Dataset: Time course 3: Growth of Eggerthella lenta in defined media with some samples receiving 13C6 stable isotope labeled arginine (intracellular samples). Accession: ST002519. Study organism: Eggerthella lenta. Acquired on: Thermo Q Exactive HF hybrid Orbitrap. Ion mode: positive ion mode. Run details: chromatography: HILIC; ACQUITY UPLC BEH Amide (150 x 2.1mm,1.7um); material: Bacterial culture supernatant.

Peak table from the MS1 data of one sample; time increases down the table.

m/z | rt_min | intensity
70.0653 | 9.08 | 1.6e5
214.1298 | 9.08 | 6.7e4
213.9752 | 9.08 | 5.1e4
227.2198 | 9.08 | 4.2e4
231.1110 | 9.10 | 1.4e5
214.0603 | 9.10 | 1.0e5
214.1227 | 9.10 | 9.1e4
215.0807 | 9.11 | 1.1e5
218.0844 | 9.11 | 3.5e4
214.0639 | 9.12 | 1.8e5
70.0652 | 9.12 | 1.5e5
158.0196 | 9.12 | 6.0e4
214.9776 | 9.13 | 1.2e5
170.1175 | 9.13 | 3.5e4
214.1441 | 9.14 | 2.1e5
198.1815 | 9.14 | 1.6e5
214.0570 | 9.14 | 6.7e4
159.0267 | 9.14 | 5.1e4
196.1530 | 9.14 | 5.0e4
95.0492 | 9.15 | 2.9e5
119.0856 | 9.15 | 6.1e4
106.0498 | 9.16 | 3.9e4
200.0744 | 9.17 | 5.2e4
88.0758 | 9.18 | 2.0e5
89.1074 | 9.18 | 1.6e5
100.1122 | 9.18 | 1.5e5
77.0373 | 9.18 | 7.2e4
73.0890 | 9.18 | 3.1e4
227.2198 | 9.21 | 3.7e4
213.2078 | 9.22 | 1.1e5
196.2215 | 9.22 | 6.2e4
131.9620 | 9.22 | 3.8e4
210.1848 | 9.22 | 3.7e4
146.0601 | 9.22 | 2.9e4
584.8600 | 9.23 | 4.5e4
196.1798 | 9.24 | 1.7e5
102.1279 | 9.24 | 1.6e5
216.0809 | 9.24 | 1.3e5
196.1192 | 9.24 | 6.4e4
97.0397 | 9.24 | 3.9e4
210.1973 | 9.24 | 3.1e4
95.0493 | 9.25 | 3.1e5
70.0653 | 9.25 | 2.5e5
150.0585 | 9.25 | 1.8e5
197.1682 | 9.25 | 9.1e4
106.0497 | 9.25 | 3.9e4
223.0546 | 9.25 | 3.9e4
121.0842 | 9.25 | 3.1e4
183.9890 | 9.25 | 3.0e4
88.0758 | 9.26 | 1.8e5
214.1191 | 9.27 | 1.0e5
215.0775 | 9.27 | 4.2e4
198.1769 | 9.28 | 2.5e5
142.0005 | 9.28 | 3.4e4
104.0707 | 9.29 | 1.4e5
198.1950 | 9.29 | 5.2e4
87.0441 | 9.29 | 4.0e4
214.0334 | 9.30 | 3.5e5
214.1157 | 9.30 | 2.0e5
196.1799 | 9.30 | 1.7e5
213.2133 | 9.30 | 1.5e5
100.1122 | 9.30 | 1.5e5
234.9563 | 9.30 | 9.1e4
196.1208 | 9.30 | 6.8e4
195.4002 | 9.30 | 3.0e4
196.9434 | 9.30 | 3.0e4
95.0493 | 9.31 | 3.2e5
105.0449 | 9.31 | 1.8e5
124.0871 | 9.31 | 1.2e5
102.0914 | 9.31 | 8.2e4
213.9754 | 9.31 | 6.3e4
261.9177 | 9.31 | 4.8e4
220.1704 | 9.31 | 4.6e4
106.0500 | 9.31 | 4.6e4
240.9256 | 9.31 | 4.1e4
143.1181 | 9.31 | 3.1e4
214.0603 | 9.32 | 1.2e5
214.1294 | 9.32 | 6.2e4
215.1052 | 9.33 | 1.2e5
227.2197 | 9.33 | 4.1e4
214.0288 | 9.35 | 2.0e5
198.1814 | 9.35 | 1.6e5
196.1519 | 9.35 | 6.9e4
198.1960 | 9.35 | 6.9e4
195.1235 | 9.35 | 4.4e4
140.9972 | 9.35 | 3.8e4
60.0446 | 9.36 | 3.7e5
214.0675 | 9.36 | 3.3e5
214.1488 | 9.36 | 3.0e5
291.9070 | 9.36 | 1.5e5
370.8401 | 9.36 | 9.4e4
262.9078 | 9.36 | 8.3e4
313.8892 | 9.36 | 7.6e4
348.8578 | 9.36 | 7.4e4
196.1869 | 9.36 | 6.6e4
154.1229 | 9.36 | 2.9e4
123.0553 | 9.36 | 2.8e4
142.9483 | 9.37 | 2.8e5
198.1770 | 9.37 | 2.5e5
193.9299 | 9.37 | 1.4e5
